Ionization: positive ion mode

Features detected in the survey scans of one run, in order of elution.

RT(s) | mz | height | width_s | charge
247 | 560.340 | 4.1e4 | 5 | 3
247 | 683.820 | 3.3e4 | 2 | -
247 | 676.585 | 2.6e4 | 2 | -
247 | 679.248 | 2.6e4 | 1 | -
247 | 472.285 | 2.0e4 | 2 | -
248 | 687.625 | 6.5e4 | 2 | -
248 | 860.527 | 6.1e4 | 2 | 2
248 | 570.349 | 5.5e4 | 2 | 3
248 | 848.026 | 5.3e4 | 2 | -
248 | 685.197 | 4.7e4 | 2 | -
248 | 688.620 | 4.7e4 | 2 | -
248 | 860.277 | 4.7e4 | 2 | 2
248 | 571.175 | 4.4e4 | 2 | -
248 | 563.668 | 4.4e4 | 2 | -
248 | 672.011 | 4.3e4 | 1 | -
248 | 575.677 | 4.2e4 | 2 | -
248 | 849.268 | 4.2e4 | 2 | 2
248 | 672.211 | 3.9e4 | 2 | -
248 | 668.609 | 3.6e4 | 1 | -
248 | 694.198 | 3.6e4 | 2 | -
248 | 685.395 | 3.2e4 | 1 | -
248 | 570.031 | 3.2e4 | 2 | -
248 | 577.328 | 2.9e4 | 2 | -
248 | 855.526 | 2.9e4 | 3 | -
248 | 494.302 | 2.7e4 | 7 | -
248 | 459.282 | 2.0e4 | 4 | -
248 | 450.272 | 1.9e4 | 3 | -
248 | 581.348 | 7.2e4 | 2 | 3
248 | 859.282 | 7.1e4 | 2 | 2
248 | 693.420 | 5.5e4 | 2 | -
248 | 701.430 | 5.2e4 | 2 | -
248 | 691.631 | 5.0e4 | 2 | -
248 | 243.152 | 4.8e4 | 8 | -
248 | 689.622 | 4.7e4 | 2 | -
248 | 584.683 | 4.5e4 | 2 | 3
248 | 696.637 | 4.5e4 | 2 | -
248 | 584.835 | 3.5e4 | 2 | -
248 | 688.398 | 3.3e4 | 2 | -
248 | 699.643 | 7.3e4 | 2 | -
248 | 710.039 | 6.9e4 | 2 | -
248 | 696.431 | 6.8e4 | 2 | -
248 | 870.288 | 6.7e4 | 2 | 2
248 | 594.865 | 6.7e4 | 2 | -
248 | 584.539 | 6.6e4 | 2 | -
248 | 871.525 | 5.9e4 | 2 | 2
248 | 221.138 | 5.8e4 | 8 | -
248 | 588.850 | 5.7e4 | 2 | 3
248 | 583.193 | 5.7e4 | 2 | -
248 | 705.239 | 5.4e4 | 2 | -
248 | 582.355 | 5.1e4 | 7 | -
248 | 582.182 | 5.0e4 | 2 | -
248 | 592.188 | 4.9e4 | 2 | -
248 | 590.545 | 4.6e4 | 2 | -
248 | 711.033 | 4.3e4 | 1 | -
248 | 599.344 | 4.2e4 | 2 | -
248 | 723.441 | 4.2e4 | 10 | -
248 | 871.282 | 4.0e4 | 1 | 2
248 | 870.039 | 3.9e4 | 1 | 2
248 | 582.537 | 3.8e4 | 2 | -
248 | 700.434 | 3.5e4 | 2 | -
248 | 578.036 | 3.4e4 | 2 | -
248 | 702.606 | 3.3e4 | 1 | -
248 | 199.126 | 3.2e4 | 8 | -
248 | 697.220 | 3.0e4 | 2 | -
248 | 702.406 | 2.9e4 | 2 | -
248 | 592.838 | 2.8e4 | 1 | -
248 | 589.839 | 2.6e4 | 2 | -
248 | 516.312 | 2.5e4 | 4 | -
248 | 585.835 | 2.3e4 | 1 | -
248 | 592.361 | 7.2e4 | 1 | 3
248 | 892.299 | 6.6e4 | 2 | 2
248 | 708.441 | 6.5e4 | 2 | -
248 | 881.293 | 6.4e4 | 2 | 2
248 | 591.187 | 5.8e4 | 3 | -
248 | 892.557 | 5.8e4 | 1 | -
248 | 881.544 | 5.4e4 | 2 | -
248 | 579.357 | 5.2e4 | 3 | -
248 | 882.536 | 5.1e4 | 2 | -
248 | 177.112 | 4.9e4 | 8 | -
248 | 595.842 | 4.9e4 | 2 | 2
248 | 718.050 | 4.2e4 | 2 | -
248 | 714.242 | 4.1e4 | 2 | -
248 | 709.240 | 3.8e4 | 2 | -
248 | 133.085 | 3.7e4 | 9 | -
248 | 706.229 | 3.7e4 | 2 | -
248 | 705.436 | 3.6e4 | 1 | -
248 | 714.043 | 3.5e4 | 1 | -
248 | 715.030 | 3.4e4 | 1 | -
248 | 711.409 | 3.4e4 | 2 | -
248 | 703.002 | 2.4e4 | 1 | -
248 | 353.217 | 2.2e4 | 4 | -
249 | 719.636 | 7.2e4 | 2 | -
249 | 717.851 | 6.7e4 | 2 | -
249 | 718.841 | 6.7e4 | 2 | -
249 | 717.247 | 6.5e4 | 2 | -
249 | 597.194 | 5.7e4 | 2 | 2
249 | 603.529 | 5.6e4 | 2 | -
249 | 726.662 | 5.6e4 | 2 | -
249 | 603.692 | 5.4e4 | 2 | 2
249 | 719.235 | 5.4e4 | 2 | -
249 | 903.302 | 5.0e4 | 2 | 2
249 | 593.187 | 5.0e4 | 2 | -
249 | 893.543 | 4.8e4 | 2 | -
249 | 604.364 | 4.2e4 | 8 | -
249 | 714.441 | 3.4e4 | 2 | -
249 | 597.865 | 3.4e4 | 2 | -
249 | 309.192 | 3.3e4 | 8 | -
249 | 892.046 | 3.3e4 | 2 | -
249 | 606.846 | 3.2e4 | 1 | -
249 | 711.808 | 2.7e4 | 1 | -
249 | 899.545 | 2.6e4 | 4 | -
249 | 287.177 | 2.4e4 | 3 | -
249 | 727.047 | 6.9e4 | 2 | 1
249 | 736.447 | 6.4e4 | 3 | 1
249 | 606.550 | 6.2e4 | 2 | -
249 | 727.647 | 5.9e4 | 2 | -
249 | 904.800 | 5.1e4 | 2 | -
249 | 903.557 | 5.1e4 | 2 | -
249 | 607.194 | 5.0e4 | 2 | 2
249 | 613.200 | 5.0e4 | 3 | -
249 | 614.197 | 4.8e4 | 2 | 2
249 | 904.553 | 4.7e4 | 2 | -
249 | 610.533 | 4.5e4 | 2 | 3
249 | 726.057 | 4.5e4 | 2 | -
249 | 599.867 | 4.3e4 | 2 | -
249 | 600.045 | 4.2e4 | 3 | -
249 | 601.379 | 4.1e4 | 2 | -
249 | 604.536 | 4.0e4 | 2 | -
249 | 606.694 | 3.8e4 | 2 | -
249 | 612.197 | 3.8e4 | 2 | -
249 | 610.350 | 3.6e4 | 1 | -
249 | 528.610 | 2.8e4 | 2 | -
249 | 903.056 | 2.8e4 | 2 | -
249 | 736.455 | 6.6e4 | 2 | -
249 | 606.035 | 6.4e4 | 2 | -
249 | 613.373 | 6.1e4 | 2 | 3
249 | 615.386 | 6.0e4 | 2 | -
249 | 914.318 | 5.2e4 | 2 | 2
249 | 617.704 | 5.2e4 | 2 | 3
249 | 735.459 | 5.1e4 | 1 | -
249 | 914.565 | 5.0e4 | 2 | -
249 | 612.559 | 4.5e4 | 2 | -
249 | 734.860 | 4.3e4 | 1 | -
249 | 531.759 | 4.2e4 | 2 | -
249 | 915.554 | 4.2e4 | 2 | -
249 | 915.808 | 3.9e4 | 2 | -
249 | 728.640 | 3.9e4 | 2 | -
249 | 532.463 | 3.5e4 | 1 | -
249 | 530.757 | 3.1e4 | 2 | -
249 | 618.353 | 2.8e4 | 1 | -
249 | 914.062 | 2.6e4 | 1 | -
250 | 620.215 | 7.3e4 | 2 | -
250 | 625.209 | 7.1e4 | 2 | 2
250 | 620.707 | 7.0e4 | 2 | 3
250 | 622.726 | 6.9e4 | 2 | -
250 | 620.880 | 6.2e4 | 2 | 3
250 | 621.706 | 6.1e4 | 2 | -
250 | 745.258 | 5.6e4 | 2 | -
250 | 543.480 | 4.8e4 | 2 | -
250 | 925.320 | 4.6e4 | 2 | -
250 | 925.571 | 4.4e4 | 2 | -
250 | 627.381 | 4.4e4 | 2 | 3
250 | 627.214 | 4.4e4 | 2 | -
250 | 537.759 | 4.2e4 | 2 | -
250 | 926.562 | 4.1e4 | 2 | -
250 | 614.557 | 4.1e4 | 2 | -
250 | 541.608 | 3.9e4 | 1 | -
250 | 538.759 | 3.5e4 | 2 | -
250 | 619.059 | 3.4e4 | 2 | -
250 | 745.457 | 3.4e4 | 2 | -
250 | 530.910 | 3.4e4 | 2 | -
250 | 532.325 | 3.1e4 | 2 | -
250 | 627.565 | 7.0e4 | 2 | 1
250 | 634.724 | 6.9e4 | 2 | -
250 | 631.570 | 6.8e4 | 2 | -
250 | 544.193 | 5.8e4 | 1 | -
250 | 744.656 | 5.6e4 | 2 | 1
250 | 543.631 | 5.4e4 | 2 | -
250 | 544.338 | 4.7e4 | 2 | -
250 | 936.324 | 4.6e4 | 2 | 2
250 | 629.209 | 4.5e4 | 2 | -
250 | 541.048 | 4.3e4 | 2 | -
250 | 936.579 | 4.1e4 | 2 | -
250 | 538.329 | 4.1e4 | 6 | -
250 | 534.760 | 4.0e4 | 2 | -
250 | 550.067 | 4.0e4 | 2 | -
250 | 621.562 | 3.7e4 | 2 | 2
250 | 626.380 | 3.5e4 | 5 | 3
250 | 545.044 | 3.4e4 | 1 | -
250 | 746.252 | 3.4e4 | 1 | -
250 | 754.458 | 3.3e4 | 2 | -
250 | 634.067 | 3.2e4 | 2 | -
250 | 618.702 | 2.8e4 | 2 | -
250 | 642.369 | 2.7e4 | 2 | -
250 | 542.916 | 2.5e4 | 2 | -
250 | 547.195 | 2.4e4 | 2 | -
250 | 639.556 | 7.2e4 | 3 | -
250 | 549.918 | 7.1e4 | 2 | -
250 | 550.626 | 6.9e4 | 2 | -
250 | 762.468 | 6.7e4 | 2 | -
250 | 642.229 | 6.6e4 | 2 | -
250 | 761.472 | 6.6e4 | 2 | -
250 | 632.712 | 6.5e4 | 2 | -
250 | 762.665 | 6.2e4 | 2 | 1
250 | 623.389 | 5.8e4 | 2 | -
250 | 550.484 | 5.7e4 | 1 | -
250 | 544.900 | 5.5e4 | 3 | -
250 | 635.072 | 5.3e4 | 2 | -
250 | 762.269 | 5.0e4 | 2 | -
250 | 643.059 | 4.8e4 | 2 | -
250 | 547.481 | 4.8e4 | 2 | -
250 | 761.875 | 4.6e4 | 2 | -
250 | 551.189 | 4.4e4 | 2 | -
250 | 549.630 | 4.4e4 | 2 | -
250 | 947.583 | 4.1e4 | 2 | -
250 | 762.868 | 4.1e4 | 2 | -
250 | 543.769 | 4.1e4 | 2 | -
250 | 937.565 | 4.0e4 | 2 | -
250 | 549.073 | 4.0e4 | 2 | -
250 | 947.335 | 3.9e4 | 2 | -
250 | 752.466 | 3.7e4 | 2 | -
250 | 636.217 | 3.7e4 | 2 | 2
250 | 641.222 | 3.6e4 | 2 | -
250 | 937.819 | 3.5e4 | 1 | -
250 | 948.570 | 3.4e4 | 2 | -
250 | 544.481 | 3.3e4 | 2 | -
250 | 641.714 | 2.9e4 | 2 | -
250 | 648.892 | 2.8e4 | 3 | -
251 | 642.074 | 6.6e4 | 1 | 2
251 | 771.271 | 6.2e4 | 2 | -
251 | 556.203 | 5.9e4 | 3 | -
251 | 770.480 | 5.9e4 | 2 | -
251 | 550.770 | 5.9e4 | 2 | -
251 | 635.383 | 5.8e4 | 4 | 3
251 | 642.717 | 5.6e4 | 3 | -
251 | 555.922 | 5.5e4 | 2 | -
251 | 644.740 | 5.5e4 | 2 | 2
251 | 642.893 | 5.4e4 | 2 | -
251 | 770.278 | 5.3e4 | 2 | -
251 | 771.473 | 5.0e4 | 2 | -
251 | 649.580 | 5.0e4 | 2 | -
251 | 649.404 | 4.8e4 | 2 | 3
251 | 553.772 | 4.7e4 | 2 | -
251 | 633.713 | 4.4e4 | 2 | 2
251 | 643.719 | 4.4e4 | 3 | -
251 | 771.674 | 4.0e4 | 2 | -
251 | 958.589 | 3.9e4 | 2 | -
251 | 958.339 | 3.7e4 | 2 | -
251 | 557.482 | 3.7e4 | 2 | -
251 | 551.049 | 3.6e4 | 2 | -
251 | 552.924 | 3.1e4 | 1 | -
251 | 553.924 | 3.1e4 | 2 | -
251 | 570.346 | 2.8e4 | 2 | -
251 | 641.074 | 2.7e4 | 1 | -
251 | 649.874 | 2.7e4 | 2 | -
251 | 563.203 | 6.8e4 | 3 | -
251 | 653.729 | 6.7e4 | 2 | 3
251 | 563.063 | 6.4e4 | 2 | -
251 | 562.494 | 6.2e4 | 2 | -
251 | 562.348 | 6.2e4 | 2 | -
251 | 761.671 | 5.7e4 | 2 | -
251 | 780.277 | 5.5e4 | 2 | 1
251 | 650.225 | 5.3e4 | 2 | -
251 | 652.079 | 5.2e4 | 2 | 3
251 | 780.075 | 5.2e4 | 2 | -
251 | 779.288 | 4.9e4 | 2 | -
251 | 779.085 | 4.8e4 | 2 | -
251 | 559.924 | 4.8e4 | 2 | -
251 | 562.209 | 4.7e4 | 2 | -
251 | 563.347 | 4.7e4 | 1 | -
251 | 640.219 | 4.7e4 | 2 | -
251 | 656.905 | 4.5e4 | 3 | -
251 | 656.736 | 4.5e4 | 2 | -
251 | 563.914 | 4.3e4 | 2 | -
251 | 563.626 | 4.2e4 | 2 | -
251 | 557.621 | 4.2e4 | 2 | -
251 | 561.931 | 4.0e4 | 2 | -
251 | 553.623 | 3.9e4 | 2 | -
251 | 559.770 | 3.9e4 | 1 | -
251 | 562.778 | 3.8e4 | 2 | -
251 | 969.349 | 3.7e4 | 2 | -
251 | 561.642 | 3.7e4 | 2 | -
251 | 572.785 | 3.7e4 | 2 | -
251 | 771.074 | 3.4e4 | 2 | -
251 | 969.598 | 3.3e4 | 2 | -
251 | 779.486 | 3.3e4 | 1 | -
251 | 788.296 | 3.1e4 | 2 | -
251 | 779.879 | 3.1e4 | 2 | -
251 | 970.589 | 2.5e4 | 2 | -
251 | 653.898 | 6.8e4 | 2 | 3
251 | 652.903 | 6.8e4 | 3 | 3
251 | 568.932 | 6.2e4 | 2 | -
251 | 569.493 | 6.2e4 | 2 | -
251 | 567.932 | 5.9e4 | 3 | -
251 | 574.792 | 5.9e4 | 2 | -
251 | 788.885 | 5.4e4 | 2 | -
251 | 569.637 | 5.3e4 | 2 | -
251 | 563.774 | 5.2e4 | 2 | -
251 | 562.923 | 4.7e4 | 3 | -
251 | 789.081 | 4.7e4 | 2 | -
251 | 654.724 | 4.6e4 | 2 | 1
251 | 568.083 | 4.5e4 | 2 | -
251 | 780.474 | 4.4e4 | 2 | -
251 | 576.482 | 4.2e4 | 2 | -
251 | 788.093 | 4.1e4 | 3 | -
251 | 561.785 | 4.0e4 | 2 | -
251 | 568.496 | 3.9e4 | 2 | -
251 | 569.778 | 3.9e4 | 2 | -
251 | 659.916 | 3.8e4 | 2 | 3
251 | 787.891 | 3.8e4 | 2 | -
251 | 662.230 | 3.7e4 | 2 | 1
251 | 569.202 | 3.4e4 | 2 | -
251 | 570.205 | 3.4e4 | 1 | -
251 | 568.229 | 3.4e4 | 2 | -
251 | 566.208 | 3.4e4 | 2 | -
251 | 657.226 | 3.3e4 | 2 | -
251 | 571.935 | 3.3e4 | 2 | -
251 | 664.732 | 3.3e4 | 2 | 2
251 | 980.604 | 3.2e4 | 2 | -
251 | 660.905 | 3.2e4 | 2 | -
251 | 789.282 | 3.0e4 | 2 | -
251 | 789.875 | 2.9e4 | 2 | -
251 | 654.578 | 2.9e4 | 2 | -
251 | 566.916 | 2.8e4 | 2 | -
251 | 991.612 | 2.6e4 | 2 | 1
251 | 798.881 | 2.5e4 | 2 | -
251 | 570.770 | 2.4e4 | 1 | -
251 | 578.481 | 2.3e4 | 1 | -
251 | 659.410 | 2.3e4 | 2 | -
251 | 789.481 | 2.1e4 | 2 | -
251 | 572.352 | 2.0e4 | 1 | -
252 | 581.359 | 6.5e4 | 2 | -
252 | 666.921 | 5.7e4 | 2 | 3
252 | 668.574 | 5.7e4 | 2 | -
252 | 569.347 | 5.3e4 | 2 | -
252 | 582.637 | 4.8e4 | 2 | 1
252 | 575.501 | 4.7e4 | 1 | -
252 | 575.216 | 4.6e4 | 2 | -
252 | 797.690 | 4.6e4 | 2 | -
252 | 796.696 | 4.5e4 | 2 | -
252 | 578.784 | 4.5e4 | 2 | -
252 | 797.888 | 4.1e4 | 2 | -
252 | 796.893 | 4.1e4 | 3 | -
252 | 675.746 | 4.1e4 | 2 | 3
252 | 581.650 | 4.0e4 | 2 | -
252 | 576.347 | 3.6e4 | 2 | -
252 | 572.084 | 3.5e4 | 1 | -
252 | 657.739 | 3.5e4 | 2 | -
252 | 572.498 | 3.4e4 | 2 | -
252 | 569.920 | 3.3e4 | 2 | -
252 | 675.595 | 3.3e4 | 2 | -
252 | 668.407 | 3.3e4 | 2 | 2
252 | 574.082 | 3.2e4 | 1 | -
252 | 578.086 | 3.1e4 | 2 | -
252 | 664.088 | 3.0e4 | 2 | 2
252 | 648.394 | 3.0e4 | 2 | -
252 | 669.234 | 3.0e4 | 1 | 2
252 | 579.631 | 3.0e4 | 2 | -
252 | 666.750 | 2.8e4 | 2 | -
252 | 579.481 | 2.5e4 | 2 | -
252 | 583.482 | 2.5e4 | 2 | -
252 | 797.490 | 2.4e4 | 2 | -
252 | 991.359 | 2.4e4 | 1 | -
252 | 574.644 | 2.0e4 | 1 | -
252 | 992.857 | 1.9e4 | 2 | -
252 | 577.628 | 1.9e4 | 1 | -
252 | 675.083 | 7.2e4 | 2 | 1
252 | 581.219 | 6.7e4 | 2 | -
252 | 674.258 | 6.2e4 | 2 | 3
252 | 588.216 | 5.7e4 | 2 | -
252 | 581.788 | 5.7e4 | 2 | -
252 | 674.920 | 5.3e4 | 2 | -
252 | 681.597 | 5.2e4 | 2 | 2
252 | 581.505 | 5.2e4 | 2 | -
252 | 675.914 | 4.9e4 | 2 | 3
252 | 582.211 | 4.4e4 | 2 | -
252 | 575.922 | 4.4e4 | 2 | -
252 | 580.656 | 4.2e4 | 2 | -
252 | 587.090 | 4.0e4 | 2 | -
252 | 805.500 | 3.9e4 | 2 | -
252 | 674.096 | 3.8e4 | 2 | 3
252 | 806.490 | 3.8e4 | 2 | -
252 | 574.235 | 3.8e4 | 2 | -
252 | 806.692 | 3.7e4 | 2 | -
252 | 672.236 | 3.3e4 | 2 | -
252 | 580.940 | 3.2e4 | 2 | -
252 | 814.505 | 3.1e4 | 2 | -
252 | 588.641 | 2.9e4 | 3 | -
252 | 814.710 | 2.7e4 | 2 | -
252 | 676.736 | 2.6e4 | 2 | -
252 | 584.789 | 2.5e4 | 2 | -
252 | 805.906 | 2.5e4 | 2 | -
252 | 589.634 | 2.4e4 | 2 | -
252 | 683.746 | 2.3e4 | 2 | -
252 | 589.486 | 2.2e4 | 2 | -
252 | 577.938 | 2.1e4 | 2 | -
252 | 587.512 | 7.2e4 | 2 | -
252 | 682.420 | 7.1e4 | 3 | 3
252 | 689.759 | 6.0e4 | 2 | 2
252 | 594.509 | 5.8e4 | 2 | -
